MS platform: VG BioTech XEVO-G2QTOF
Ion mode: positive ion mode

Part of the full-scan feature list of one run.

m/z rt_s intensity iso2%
592.260 656 5.6e2 -
626.660 656 1.7e3 -
620.271 656 8.3e2 -
413.299 656 7.0e2 -
135.080 656 6.8e2 -
494.394 656 6.3e2 -
532.345 657 1.0e3 -
432.321 657 8.5e2 -
273.134 657 6.0e2 -
512.396 657 9.4e2 -
607.279 657 6.7e2 -
615.404 657 6.3e2 -
599.407 657 9.4e2 -
377.322 657 8.4e2 -
505.292 657 1.6e3 -
421.351 657 6.6e2 -
249.254 657 5.7e2 -
284.268 657 9.6e2 -
413.305 657 9.1e2 -
181.122 657 8.6e2 -
449.323 657 8.7e2 -
273.129 657 5.8e2 -
467.342 658 6.1e2 -
620.262 658 7.9e2 -
503.336 658 7.0e2 -
547.360 658 5.7e2 -
607.248 658 5.5e2 -
671.277 658 5.6e2 -
505.284 658 7.2e2 -
297.243 658 5.6e2 -
626.653 658 8.4e2 -
431.330 658 6.8e2 -
438.384 658 5.1e2 -
653.299 659 1.1e3 -
607.271 659 7.2e2 -
636.245 659 5.3e2 -
654.277 659 9.2e2 -
626.665 659 8.0e2 -
458.375 659 6.5e2 -
459.314 659 5.8e2 -
149.023 659 9.3e2 -
607.260 659 7.7e2 -
439.356 659 7.0e2 -
536.421 659 7.2e2 -
458.368 659 6.0e2 -
608.273 659 7.7e2 -
652.268 660 5.8e2 -
268.275 660 5.2e2 -
466.355 660 1.2e3 -
545.431 660 6.7e2 -
488.289 660 6.5e2 -
520.436 660 1.9e3 8
536.431 660 7.2e2 -
794.245 660 7.0e2 -
653.278 660 1.0e3 -
494.377 660 5.3e2 -
591.257 660 9.4e2 -
777.250 660 1.1e3 -
520.448 660 6.6e2 -
273.138 661 5.5e2 -
794.257 661 1.2e3 -
149.021 661 7.1e2 -
710.209 661 7.0e2 -
169.086 661 9.4e2 -
693.177 661 7.7e2 -
284.269 661 6.7e2 -
675.224 661 9.7e2 -
273.132 661 9.6e2 -
281.247 661 1.5e3 -
778.254 661 6.2e2 -
605.263 662 5.8e2 -
605.278 662 7.6e2 -
654.279 662 7.9e2 -
675.215 662 5.7e2 -
171.138 662 6.6e2 -
653.293 662 1.8e3 -
356.350 662 5.7e2 -
693.189 662 5.2e2 -
441.263 662 6.6e2 -
281.252 663 1.2e3 -
654.297 663 6.9e2 -
225.168 663 6.0e2 -
793.228 663 7.4e2 -
281.244 663 1.1e3 -
525.229 663 6.5e2 -
377.326 663 6.2e2 -
647.238 663 5.2e2 -
625.287 664 7.9e2 -
637.277 664 7.8e2 -
793.254 664 7.1e2 -
171.144 664 6.0e2 -
171.151 664 6.9e2 -
270.278 665 1.8e3 -
667.279 665 8.1e2 -
225.167 665 5.5e2 -
240.160 665 6.3e2 -
659.229 665 1.5e3 -
653.286 666 1.2e3 -
653.257 666 1.1e3 -
1240.525 666 9.3e2 -
636.256 666 6.4e2 -
1279.494 666 7.3e2 -
687.260 666 6.4e2 -
655.274 666 5.8e2 -
144.982 666 1.7e3 -
637.266 666 1.4e3 -
670.261 666 1.0e3 -
1240.547 666 7.9e2 -
1279.514 666 6.7e2 -
687.270 666 6.0e2 -
225.166 666 5.8e2 -
622.217 667 8.3e2 -
653.310 667 1.4e3 -
1272.540 667 7.4e2 26
607.255 667 8.6e2 -
654.271 667 1.2e3 -
625.267 667 9.0e2 -
1231.562 667 9.3e2 -
669.264 667 8.2e2 -
225.169 667 6.2e2 -
102.128 668 1.0e3 -
657.254 668 8.3e2 -
1244.517 668 7.2e2 -
265.253 668 6.9e2 -
653.256 668 1.8e3 -
639.280 668 1.1e3 -
607.260 668 9.6e2 -
641.255 668 7.1e2 -
1241.510 668 1.7e3 -
654.295 668 6.8e2 -
647.226 669 8.0e2 -
283.281 669 1.1e3 -
130.158 669 5.7e2 -
653.312 669 5.4e2 -
104.107 670 6.1e2 -
226.181 670 6.2e2 -
273.131 670 1.4e3 -
1243.547 670 6.1e2 -
641.257 670 1.1e3 -
1213.540 670 9.4e2 -
1185.571 670 8.0e2 -
631.242 670 7.6e2 -
1214.539 671 8.5e2 -
626.270 671 8.3e2 -
655.281 671 6.7e2 -
641.261 671 1.5e3 -
631.231 671 8.5e2 -
1246.592 671 6.1e2 -
146.980 671 8.0e2 -
640.269 671 5.2e2 -
1246.566 671 1.3e3 -
657.256 671 9.3e2 -
662.257 671 1.0e3 -
639.270 671 1.1e3 -
671.265 671 9.0e2 -
607.259 671 7.2e2 -
153.136 672 5.2e2 -
655.271 672 8.0e2 -
642.263 672 6.8e2 -
667.275 672 1.3e3 -
624.217 672 6.0e2 -
1247.549 672 5.2e2 -
1245.559 672 1.7e3 -
271.274 672 1.7e3 -
631.235 672 6.3e2 -
671.271 672 1.1e3 -
657.289 672 9.5e2 -
641.270 672 8.5e2 -
1185.553 672 9.3e2 -
1247.562 672 5.4e2 -
655.275 673 8.0e2 -
130.159 673 5.3e2 -
1245.566 673 1.1e3 -
656.282 673 5.2e2 -
225.168 673 6.4e2 -
626.291 673 1.6e3 -
1246.593 674 6.0e2 -
299.204 674 5.2e2 -
638.267 674 6.3e2 -
240.161 674 5.7e2 -
599.407 674 1.3e3 -
299.196 674 6.8e2 -
640.284 674 1.7e3 -
667.282 674 5.8e2 -
623.218 674 5.4e2 -
240.158 674 5.3e2 -
637.271 674 6.4e2 -
525.232 674 5.4e2 -
662.262 675 8.5e2 -
299.202 675 6.2e2 -
609.272 675 9.5e2 -
638.283 675 7.5e2 -
592.283 675 5.4e2 -
225.166 675 7.4e2 -
525.224 675 1.0e3 -
169.087 676 5.6e2 -
592.256 676 7.8e2 -
591.263 676 1.9e3 -
662.253 676 5.9e2 -
171.150 676 5.7e2 -
245.115 677 5.2e2 -
225.167 677 6.5e2 -
622.270 677 1.1e3 -
422.302 677 9.6e2 -
592.275 677 6.1e2 -
525.225 678 1.7e3 -
531.350 678 1.5e3 -
384.349 678 1.1e3 -
171.149 678 6.4e2 -
207.158 678 5.3e2 -
225.170 678 5.2e2 -
102.131 678 6.4e2 -
505.304 678 6.3e2 -
457.373 678 5.6e2 -
475.378 678 1.2e3 -
431.314 678 1.1e3 -
637.308 678 7.2e2 -
662.259 678 7.0e2 -
599.409 679 6.9e2 -
422.305 679 6.8e2 -
621.286 679 7.4e2 -
505.293 679 1.5e3 -
538.444 679 6.3e2 -
525.217 680 1.0e3 -
640.287 680 9.9e2 -
384.348 680 6.5e2 -
506.299 680 5.2e2 -
146.981 680 5.3e2 -
135.080 680 1.3e3 -
532.338 680 8.2e2 -
128.107 680 1.5e3 -
593.285 681 8.8e2 -
104.107 681 7.9e2 -
526.228 681 8.9e2 -
169.083 681 6.1e2 -
240.159 681 7.9e2 -
593.259 681 5.1e2 -
532.329 681 8.3e2 -
526.236 681 7.6e2 -
531.345 681 6.8e2 -
541.223 681 5.4e2 -
621.275 682 1.1e3 -
593.269 682 7.8e2 -
532.344 682 5.3e2 -
245.116 682 6.9e2 -
338.348 682 6.5e2 -
605.281 682 5.3e2 -
656.270 683 1.3e3 -
1253.510 683 7.9e2 -
671.271 684 8.7e2 -
1251.574 684 9.4e2 -
657.288 684 8.0e2 -
611.312 684 5.5e2 -
624.291 684 1.0e3 -
608.236 684 9.8e2 -
1253.538 684 1.3e3 -
695.301 684 6.7e2 -
622.296 684 9.5e2 -
652.273 684 7.7e2 -
641.286 684 6.7e2 -
607.585 684 6.7e2 -
621.275 684 6.2e2 -
274.139 684 1.5e3 -
1261.557 684 5.9e2 55
621.259 684 5.5e2 -
638.276 684 1.5e3 -
671.285 685 6.8e2 -
652.288 685 1.9e3 -
1212.579 685 1.0e3 -
1257.570 685 5.5e2 -
673.292 685 6.7e2 -
637.286 685 1.4e3 -
657.279 685 6.9e2 18
624.300 685 6.8e2 -
608.225 685 8.8e2 -
647.249 685 1.1e3 -
671.274 685 6.1e2 -
657.291 685 7.3e2 -
677.267 687 6.3e2 -
128.107 687 1.3e3 -
591.259 687 5.6e2 -
1251.512 687 6.9e2 -
640.296 687 5.8e2 -
153.138 687 6.0e2 -
1251.552 687 5.7e2 -
622.270 687 5.4e2 -
636.290 688 5.3e2 -
526.233 688 6.5e2 -
338.341 689 6.7e2 -
289.141 689 6.6e2 -
135.080 689 1.4e3 -
281.295 689 1.3e3 -
985.643 689 6.0e2 -
579.263 689 6.0e2 -
171.149 689 5.1e2 -
149.023 690 1.7e3 -
430.242 690 9.9e2 -
621.275 690 5.2e2 -
284.294 690 8.6e2 -
167.033 690 6.8e2 -
153.138 690 6.4e2 -
512.308 690 5.7e2 -
430.251 690 5.8e2 -
336.324 691 8.8e2 -
392.287 691 1.4e3 -
898.591 691 1.1e3 -
854.583 691 5.6e2 -
920.702 691 5.1e2 -
810.548 691 6.7e2 -
526.227 691 6.3e2 -
167.035 691 6.0e2 -
645.234 691 5.5e2 -
832.641 691 5.7e2 -
512.301 692 6.4e2 -
512.811 692 5.5e2 -
645.253 692 7.1e2 -
245.115 692 9.4e2 -
354.410 692 5.2e2 -
490.290 692 7.6e2 -
700.554 692 6.2e2 -
854.551 692 6.6e2 -
766.496 693 5.1e2 -
766.512 693 7.3e2 -
744.599 693 5.4e2 -
656.539 693 9.1e2 -
700.559 694 8.0e2 -
512.304 694 6.0e2 -
490.287 694 5.6e2 -
679.461 694 5.4e2 -
854.569 694 1.3e3 -
590.413 694 6.5e2 -
810.543 694 1.1e3 -
634.437 694 8.9e2 -
130.158 694 6.0e2 -
855.571 694 5.4e2 -
898.584 694 9.6e2 22
590.403 695 5.5e2 -
744.587 695 7.5e2 -
766.505 695 6.6e2 -
354.411 695 5.7e2 -
700.544 695 5.2e2 -
656.531 695 1.2e3 -
608.301 695 1.1e3 -
744.578 695 7.4e2 -
490.296 695 5.9e2 -
767.521 695 5.8e2 -
545.381 695 1.5e3 -
608.281 695 8.2e2 -
634.423 695 5.4e2 -
526.232 695 5.8e2 -
700.567 695 5.8e2 -
678.483 695 5.6e2 -
612.510 695 8.3e2 -
391.287 695 6.9e2 -
612.522 696 5.5e2 -
787.459 696 5.6e2 -
245.113 696 1.1e3 -
766.510 696 8.7e2 -
524.455 696 5.5e2 -
146.980 696 6.3e2 -
786.465 696 1.5e3 -
612.502 696 7.5e2 -
854.576 696 8.2e2 -
656.545 696 7.0e2 -
568.478 696 8.1e2 -
589.408 697 1.9e3 -
501.355 697 1.5e3 -
854.561 697 8.1e2 -
545.383 697 1.8e3 -
546.378 697 5.3e2 -
245.115 697 9.8e2 -
413.307 697 6.2e2 -
525.235 697 1.1e3 -
457.329 697 1.1e3 -
810.539 697 8.0e2 -
590.415 697 7.2e2 -
524.448 697 5.5e2 -
765.498 697 9.1e2 -
413.301 697 6.7e2 -
853.575 697 1.8e3 -
809.552 697 1.0e3 -
719.380 697 5.9e2 -
502.355 697 6.2e2 -
766.526 697 6.0e2 -
526.231 697 5.9e2 -
941.604 698 7.8e2 -
700.557 698 7.2e2 -
765.511 698 1.8e3 -
759.414 698 6.6e2 -
612.509 698 6.1e2 -
501.349 698 9.0e2 -
721.505 698 5.7e2 -
525.222 698 1.7e3 -
765.520 698 1.6e3 -
897.588 699 1.4e3 -
645.246 699 5.6e2 -
766.518 699 6.7e2 -
765.493 699 6.2e2 -
722.503 699 5.6e2 -
589.405 699 9.5e2 -
